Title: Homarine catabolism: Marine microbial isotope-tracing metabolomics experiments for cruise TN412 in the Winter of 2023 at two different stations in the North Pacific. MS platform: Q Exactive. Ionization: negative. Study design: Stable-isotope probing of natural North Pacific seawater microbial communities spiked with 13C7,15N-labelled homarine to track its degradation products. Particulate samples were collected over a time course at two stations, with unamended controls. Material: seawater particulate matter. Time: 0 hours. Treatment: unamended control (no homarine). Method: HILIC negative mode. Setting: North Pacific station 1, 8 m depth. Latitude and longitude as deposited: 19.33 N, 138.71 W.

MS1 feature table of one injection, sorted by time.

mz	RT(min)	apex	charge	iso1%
210.059	4.25	2.4e5	-	-
61.027	4.25	8.4e4	-	-
103.998	4.25	7.4e4	-	-
212.132	4.25	7.0e4	-	-
211.277	4.25	4.8e4	-	-
214.080	4.27	2.2e5	-	-
93.045	4.27	1.2e5	-	-
71.013	4.27	4.3e4	-	-
124.000	4.27	3.5e4	-	-
146.024	4.28	5.2e4	-	-
95.975	4.28	5.1e4	-	-
82.960	4.28	4.6e4	-	-
173.045	4.28	4.5e4	-	-
82.029	4.28	4.1e4	-	-
377.983	4.30	5.3e4	-	-
212.018	4.31	6.5e4	-	-
92.024	4.31	5.2e4	-	-
283.629	4.31	4.9e4	-	-
72.008	4.31	4.3e4	-	-
228.070	4.33	5.5e4	-	-
101.023	4.33	4.5e4	-	-
89.023	4.34	6.0e4	-	-
212.877	4.34	5.7e4	-	-
78.918	4.34	3.1e4	-	-
137.035	4.36	1.8e5	-	-
311.169	4.39	5.6e4	-	-
72.008	4.42	3.7e4	-	-
170.996	4.43	8.8e4	-	-
171.138	4.43	4.7e4	-	-
96.008	4.43	3.0e4	-	-
135.970	4.46	7.0e4	-	-
87.008	4.46	4.6e4	-	-
80.916	4.46	3.5e4	-	-
143.071	4.48	3.8e4	-	-
249.098	4.49	6.0e4	-	-
824.725	4.51	5.0e4	-	-
141.000	4.54	1.2e5	-	-
122.024	4.56	3.7e4	-	-
212.132	4.57	6.8e4	-	-
94.992	4.57	3.6e4	-	-
